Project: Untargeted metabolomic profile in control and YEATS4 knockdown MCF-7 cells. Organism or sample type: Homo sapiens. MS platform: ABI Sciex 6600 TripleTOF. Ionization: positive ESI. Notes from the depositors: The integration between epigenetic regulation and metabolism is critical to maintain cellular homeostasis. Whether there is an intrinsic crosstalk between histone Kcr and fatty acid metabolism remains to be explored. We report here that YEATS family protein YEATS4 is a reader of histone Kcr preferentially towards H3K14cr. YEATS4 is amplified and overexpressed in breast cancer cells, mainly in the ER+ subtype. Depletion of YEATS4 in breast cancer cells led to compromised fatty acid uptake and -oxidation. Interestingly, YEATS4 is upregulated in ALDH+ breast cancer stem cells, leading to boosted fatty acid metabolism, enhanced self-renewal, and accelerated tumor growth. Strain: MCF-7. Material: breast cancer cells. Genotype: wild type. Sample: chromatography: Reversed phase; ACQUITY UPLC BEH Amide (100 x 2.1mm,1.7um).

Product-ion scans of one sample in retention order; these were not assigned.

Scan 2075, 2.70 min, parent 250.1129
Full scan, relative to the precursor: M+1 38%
strong (>30%): 114.0693
medium (5-30%): 44.0506
weak (<5%): 86.0729

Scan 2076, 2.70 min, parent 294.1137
strong (>30%): 136.0673 114.0708
medium (5-30%): 137.0675 113.0434
weak (<5%): 178.0754 159.0504 141.0397 119.0411 99.0267 97.0314 87.0234 86.0742 73.0302

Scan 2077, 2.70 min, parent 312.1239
strong (>30%): 136.0656
weak (<5%): 141.0397 137.0658 113.0449

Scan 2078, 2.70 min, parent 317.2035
strong (>30%): 254.1689 196.1759
medium (5-30%): 300.1825 272.1751 271.1952 237.1359 226.1721 220.1761 147.0867 137.0461 136.0706 100.0783 97.0134 95.0933 88.0226 86.9906 86.0064 84.0844 83.0861 81.0694 76.0243 67.0542

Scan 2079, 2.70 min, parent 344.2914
strong (>30%): 85.0304
medium (5-30%): 344.2875 327.0912 285.2141 254.1667 174.9982 107.8479 98.9875 60.0828
weak (<5%): 183.1845 180.0576 165.1354 152.0641 144.1089 139.0938 123.0502 118.0724 109.1023 95.0892 88.0424 81.0668 71.0833

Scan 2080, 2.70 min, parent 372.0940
strong (>30%): 136.0656
weak (<5%): 372.0959 191.0254

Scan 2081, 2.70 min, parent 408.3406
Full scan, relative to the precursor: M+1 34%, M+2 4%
strong (>30%): 408.3372 184.0815 125.0019 86.0964
medium (5-30%): 136.0640 60.0818
weak (<5%): 389.8229 191.0196 166.0668 137.0658 104.1067 98.9875 71.0750 44.0515

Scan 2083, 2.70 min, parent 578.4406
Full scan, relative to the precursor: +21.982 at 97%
strong (>30%): 578.4464 184.0815
medium (5-30%): 560.4279 508.3967 505.1097 459.2794 437.3239 414.7777 372.0986 348.1446 311.0710 307.3518 256.1917 247.3017 213.1595 181.0112 136.0706 105.1172 104.1110 84.0458 80.9504 40.9912

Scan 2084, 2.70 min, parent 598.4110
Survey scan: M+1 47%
strong (>30%): 598.4128 184.0777 104.1110
medium (5-30%): 580.4017
weak (<5%): 578.4295 560.4246 262.0531 136.0623 86.1029

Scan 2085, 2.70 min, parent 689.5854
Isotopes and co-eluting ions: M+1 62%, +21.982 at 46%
strong (>30%): 598.4162 184.0815
medium (5-30%): 662.4082 660.8502 580.4221 573.8082 573.4177 554.1410 536.1437 514.0528 478.8280 435.2896 372.7549 313.9455 294.9365 258.3150 168.8109 104.1110
weak (<5%): 429.2675 423.7992 421.3638 420.2510

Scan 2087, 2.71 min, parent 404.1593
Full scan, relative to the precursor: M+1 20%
strong (>30%): 136.0689
medium (5-30%): 268.1189

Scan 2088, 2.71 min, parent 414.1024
strong (>30%): 136.0673
medium (5-30%): 268.1120

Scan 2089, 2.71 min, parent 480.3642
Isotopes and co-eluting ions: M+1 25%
strong (>30%): 480.3638 104.1096
medium (5-30%): 339.3016 240.1101 184.0815 181.0320 86.0977
weak (<5%): 320.6973 166.0650 136.0623 135.1149 124.9972 97.1075 71.0750

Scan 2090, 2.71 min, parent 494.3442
strong (>30%): 184.0796
medium (5-30%): 480.3607
weak (<5%): 86.0990

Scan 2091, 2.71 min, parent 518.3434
strong (>30%): 459.2613 184.0796 146.9844
medium (5-30%): 518.3442 494.3746 313.2835 268.1166 136.0640 86.0977
weak (<5%): 476.3311 381.3180 340.3716 137.0691 125.0129 112.9015 111.0930 104.1167 91.9121 83.0515 65.0498 64.0775 55.0052

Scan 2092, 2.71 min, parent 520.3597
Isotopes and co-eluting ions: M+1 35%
strong (>30%): 184.0796
weak (<5%): 520.3652 502.3560 146.9878 136.0673 104.1110

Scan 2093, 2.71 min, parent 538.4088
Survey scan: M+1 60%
strong (>30%): 538.4077 184.0796 104.1081
medium (5-30%): 520.3940 505.1129 343.0318 283.0631 281.0569 223.0927 147.0679
weak (<5%): 282.0614 268.8858 258.1299 244.7622 244.1052 221.0884 167.9975 149.0533 136.0640 110.8428 80.9454 48.9990

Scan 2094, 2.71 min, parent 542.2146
strong (>30%): 407.1482 136.0640
medium (5-30%): 542.2101 538.4109 483.2666 389.1461 359.1439 349.1417 275.1113 184.0777 146.9912 104.1110
weak (<5%): 406.2894

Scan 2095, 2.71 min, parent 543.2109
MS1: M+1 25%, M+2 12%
strong (>30%): 408.1498 136.0656
medium (5-30%): 390.1337 350.1429 276.1005
weak (<5%): 543.2120 407.1425 360.1246

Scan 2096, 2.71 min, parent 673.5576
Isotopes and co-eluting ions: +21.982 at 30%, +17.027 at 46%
strong (>30%): 408.1526 184.0796
medium (5-30%): 673.5554 655.5428 390.1282 136.0689
weak (<5%): 543.2087 402.8718 392.0125 360.1326 336.7849 298.2960 276.1122 241.2002 237.2680 218.0750 190.8681 179.8427 156.1815 149.9141 125.0035 86.0964

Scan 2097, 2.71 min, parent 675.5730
strong (>30%): 184.0796
medium (5-30%): 675.5776

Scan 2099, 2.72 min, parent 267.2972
strong (>30%): 151.0656 136.0671
medium (5-30%): 99.0475
weak (<5%): 177.0827 134.0387 117.0590 73.0301

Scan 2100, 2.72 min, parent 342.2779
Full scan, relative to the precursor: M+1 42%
strong (>30%): 136.0622 85.0303
medium (5-30%): 342.2769 151.0656 138.0992 60.0817
weak (<5%): 144.1037 141.0529 134.0403 127.8445 121.1014 119.0164 115.0695 114.0707 110.9789 88.0872 83.0873 80.8985 72.9353 57.0342 51.0264 44.0524

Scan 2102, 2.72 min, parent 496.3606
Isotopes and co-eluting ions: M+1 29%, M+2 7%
strong (>30%): 184.0794

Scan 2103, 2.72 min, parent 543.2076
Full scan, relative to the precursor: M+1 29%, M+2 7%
strong (>30%): 408.1493 184.0775 136.0655
medium (5-30%): 390.1305
weak (<5%): 543.2114 360.1242 350.1426 294.1089 276.0956

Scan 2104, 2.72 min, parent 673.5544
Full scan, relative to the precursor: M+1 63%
strong (>30%): 184.0794
medium (5-30%): 673.5583 408.1493 136.0638
weak (<5%): 269.1183 166.1970

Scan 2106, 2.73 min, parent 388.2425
strong (>30%): 268.1808 251.1529 210.1965 136.0606 129.0598 111.0470 101.0634
medium (5-30%): 296.1756 285.2304 240.2057 167.0515 161.0771 156.0163 151.0691 147.0677 137.0476 133.0853 126.9989 123.1218 89.0606 71.0856 60.0577

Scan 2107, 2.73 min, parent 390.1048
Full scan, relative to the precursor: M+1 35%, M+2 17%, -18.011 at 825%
strong (>30%): 136.0671
weak (<5%): 390.1083 268.1854 258.0573 210.1924 137.0640

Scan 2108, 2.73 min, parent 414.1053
strong (>30%): 136.0638
weak (<5%): 240.0445 238.0563 219.0242 213.9026 207.0340 201.0419 189.0008 169.9374 165.0052 146.9928 141.0429 137.0607 122.9924 121.1045 119.0379 114.0722 97.0312 85.0342 73.8781 67.0680 56.0556

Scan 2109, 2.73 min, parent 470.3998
strong (>30%): 136.0622 85.0303
medium (5-30%): 458.4780 455.8818 419.2140 414.0963 398.3314 364.7904 327.9377 316.2127 304.0025 286.0570 285.0785 284.1989 280.9482 209.2501 207.2363 184.0794 158.8606 119.9920 118.9367 60.0850

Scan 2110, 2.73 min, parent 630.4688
strong (>30%): 612.4722 572.3878 184.0794 104.1080
medium (5-30%): 470.4079 408.3992 408.1976 362.9568 277.2246 268.1117 262.0642 172.9090 163.1582 159.0928 154.8931 150.9534 150.1670 144.9789 142.9117 112.8984 59.0804 51.0705

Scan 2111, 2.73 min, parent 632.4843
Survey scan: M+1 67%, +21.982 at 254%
strong (>30%): 632.4893
medium (5-30%): 630.4657 614.4842 610.0886 590.0394 572.3945 348.2124 312.1325 306.0938 271.0838 245.7303 236.0851 195.1947 185.0876 184.0870 151.0535 144.8960 137.0657 136.0655 133.0723 104.1080 84.1114

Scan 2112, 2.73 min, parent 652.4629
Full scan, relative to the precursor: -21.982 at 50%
strong (>30%): 652.4548 104.1094
medium (5-30%): 634.4559 632.4893 184.0756
weak (<5%): 321.3919 302.7223 302.2945 299.8511 295.8540 295.3611 290.8066 284.9362 262.9705 247.9626 192.1495 182.8668 176.8434 161.1324 147.8306 143.0764 136.0835

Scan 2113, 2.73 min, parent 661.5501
strong (>30%): 184.0775
medium (5-30%): 652.4656 303.8824 281.6907 275.0923 270.9543 268.0726 257.8248 256.1667 243.9293 240.2884 234.9333 206.8864 199.2327 189.8654 186.9026 183.0816 173.0181 134.9138 125.0065 117.0970 58.9315

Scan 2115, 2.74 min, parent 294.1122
strong (>30%): 136.0672
medium (5-30%): 113.0419
weak (<5%): 115.0228 99.0280 73.0313

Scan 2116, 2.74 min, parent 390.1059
strong (>30%): 136.0639
weak (<5%): 137.0657 113.0464 97.0327

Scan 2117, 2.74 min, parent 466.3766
strong (>30%): 240.1078 104.1095
medium (5-30%): 294.3260 184.0776 181.0319 166.0685 136.0656 125.0050 86.1002 60.0817
weak (<5%): 392.3044 312.3338 69.0680

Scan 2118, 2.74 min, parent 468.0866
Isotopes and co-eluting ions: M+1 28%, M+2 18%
strong (>30%): 466.3477 184.0757 136.0656
medium (5-30%): 468.0853 240.1100 104.1109
weak (<5%): 327.2867 296.9962 294.3163 237.0449 181.0376 143.1606 125.0066 97.0313 86.0976

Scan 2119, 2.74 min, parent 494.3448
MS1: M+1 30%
strong (>30%): 184.0795

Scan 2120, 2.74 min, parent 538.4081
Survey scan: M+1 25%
strong (>30%): 184.0795
medium (5-30%): 538.4008 520.4033 104.1081
weak (<5%): 494.3493 476.3308 281.0567 125.0034 86.0963

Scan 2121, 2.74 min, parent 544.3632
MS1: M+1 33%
strong (>30%): 184.0795 104.1109
medium (5-30%): 544.3652 526.3545 409.1524 136.0623
weak (<5%): 485.2921 408.1410 258.1252 137.0707 86.1002

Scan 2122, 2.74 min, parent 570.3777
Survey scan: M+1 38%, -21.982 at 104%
strong (>30%): 570.3724 184.0814 104.1081
medium (5-30%): 552.3722 544.3586 258.1184 185.0819 136.0672 86.0989
weak (<5%): 528.0518 526.3674 510.3280 485.2921 409.1325 407.3578 125.0066

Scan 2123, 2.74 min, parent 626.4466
strong (>30%): 626.4426 184.0776 104.1095
medium (5-30%): 608.4273
weak (<5%): 570.3758 371.1420 362.1007 344.0865 136.0688 86.1015

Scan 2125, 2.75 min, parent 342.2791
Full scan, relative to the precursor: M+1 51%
strong (>30%): 85.0316
medium (5-30%): 283.2024 181.1643 163.1547 81.0731
weak (<5%): 258.8979 235.1080 233.9479 233.0717 227.9551 226.7748 225.9628 225.2683 187.0603 127.0148 115.9653 107.0859 95.0905 87.0247 83.0745 67.0542 60.0883

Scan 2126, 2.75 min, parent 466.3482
strong (>30%): 466.3507 104.1081
medium (5-30%): 240.1056 184.0795 181.0319 86.0963
weak (<5%): 448.3398 312.3412 294.3284 266.9349 181.1662 166.0721 136.0639 135.1148 125.0018 60.0839 44.0496

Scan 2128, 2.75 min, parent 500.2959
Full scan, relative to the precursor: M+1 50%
strong (>30%): 359.2768 341.3158 328.2765 220.0384 201.1775 184.0776 136.0672 91.0572
medium (5-30%): 175.1487 170.1061 169.1031 145.1161 135.1213 125.0003 121.1014 119.0870 117.0727 105.0739 104.1066 81.0693 71.0489 67.0484

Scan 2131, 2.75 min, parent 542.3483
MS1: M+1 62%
strong (>30%): 184.0776
medium (5-30%): 542.3472 510.3725 407.1564 136.0639 104.1095
weak (<5%): 524.3445 492.3672 349.1415 86.0989 60.0817

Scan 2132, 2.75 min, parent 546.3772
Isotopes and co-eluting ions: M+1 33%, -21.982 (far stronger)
strong (>30%): 546.3771 184.0795
medium (5-30%): 528.3522 487.3003 258.1229 185.0819 136.0672 104.1081
weak (<5%): 407.1451 279.1139 105.1143 86.1002

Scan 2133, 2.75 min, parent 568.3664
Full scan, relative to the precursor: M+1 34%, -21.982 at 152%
strong (>30%): 184.0795 104.1095
medium (5-30%): 550.3493 546.3870 542.6353 528.3652 487.2972 136.0656
weak (<5%): 288.8831 288.6825 201.8898 195.0476 154.1106 147.8443 144.0430 134.1348 125.0034 109.0420 86.0937 60.0643 53.9771 44.9138

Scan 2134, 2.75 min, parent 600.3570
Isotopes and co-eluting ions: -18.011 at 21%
strong (>30%): 600.3530 262.0621 184.0795 104.1081
medium (5-30%): 585.7190 582.4109 568.3705 366.7285 362.1007 344.0840 86.0989 40.0643
weak (<5%): 354.7758 339.2936 310.7760 270.9313 193.0742 136.0672 133.0740 74.9972 59.9957 49.0757

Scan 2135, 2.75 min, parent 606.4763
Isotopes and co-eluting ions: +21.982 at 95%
strong (>30%): 606.4738 184.0795 104.1109
medium (5-30%): 600.4218 588.4636 582.4177 262.0621 258.1207 125.0081
weak (<5%): 412.0229 409.0501 347.0622 339.3325 322.0248 263.9995 254.8324 251.0083 238.1042 229.1045 204.9364 171.9790 136.0590

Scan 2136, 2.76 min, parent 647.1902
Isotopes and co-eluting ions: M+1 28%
strong (>30%): 512.1234 136.0656
medium (5-30%): 647.1924 606.4668 184.0757 137.0707
weak (<5%): 588.4670 546.3640 511.1506 507.4684 494.0994 454.3080 424.1665 400.2018 398.8675 397.3337 382.1360 361.0985 317.0507 277.8405 262.0643 104.1124

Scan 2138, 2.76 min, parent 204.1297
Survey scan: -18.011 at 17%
strong (>30%): 86.1003
medium (5-30%): 69.0727
weak (<5%): 133.0529 131.0713 45.0373

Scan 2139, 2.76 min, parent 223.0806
strong (>30%): 207.0382 191.0040 177.0342 167.1606 161.0773 149.0258 139.0489 112.0489 111.0485 96.0440 86.0950 84.8995 47.9598
medium (5-30%): 162.2029 160.9043 159.8738 158.1194 157.7997 150.0104 99.9785 98.9777 95.0631

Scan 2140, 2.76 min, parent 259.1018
strong (>30%): 177.0734 169.0666 139.0572 96.0454
medium (5-30%): 205.0692 193.0703 181.0678 180.0651 167.0843 165.0775 162.0651 153.0708 122.0607 113.0613 112.0549 110.0629 106.0688 98.0640 94.0696 82.0695 55.0198 41.0388

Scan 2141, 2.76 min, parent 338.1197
strong (>30%): 193.0664 183.0874 136.0639
medium (5-30%): 275.9486 233.0396 228.1228 218.1288 215.8207 194.7906 192.0795 182.0886 155.0927 139.0556 112.0608 110.0777 96.0468 85.8761 71.0371 69.0704 65.9083 64.8877 47.9900

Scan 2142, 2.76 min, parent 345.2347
strong (>30%): 328.2052 327.1241 282.2053 265.1722 210.1966 136.0656 99.0322 95.0878 56.0493
medium (5-30%): 300.2262 253.1079 244.1776 213.9645 213.1881 185.0418 175.1525 154.1054 149.1905 143.0832 109.1022 86.1029 61.0123

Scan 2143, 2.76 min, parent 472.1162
strong (>30%): 296.0645 293.2805 258.0620 248.1576 245.0678 243.0523 227.0585 210.1946 202.0056 183.0361 170.0310 159.0928 155.0332 151.0536 142.0378 140.0234 136.0574 133.0643 86.1003 82.0682 53.0560 47.9170

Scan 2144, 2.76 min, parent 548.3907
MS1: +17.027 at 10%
strong (>30%): 548.3927 184.0795 104.1109
medium (5-30%): 530.3829 284.1090 266.1067 258.1207 227.1835
weak (<5%): 458.5566 407.3663 369.0872 365.3089 355.0777 326.2731 310.8479 284.2109 270.1754 259.1943 229.9008 223.1178 155.0174 86.0729

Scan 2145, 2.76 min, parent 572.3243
strong (>30%): 548.3960 262.0576 184.0795 136.0607 104.1109
medium (5-30%): 524.7501 513.2977 476.0764 451.8192 362.0954 348.9026 340.9576 294.1115 289.9160 266.1136 257.9830 256.3063 224.8888 137.0658 119.0425 97.0272 85.0317
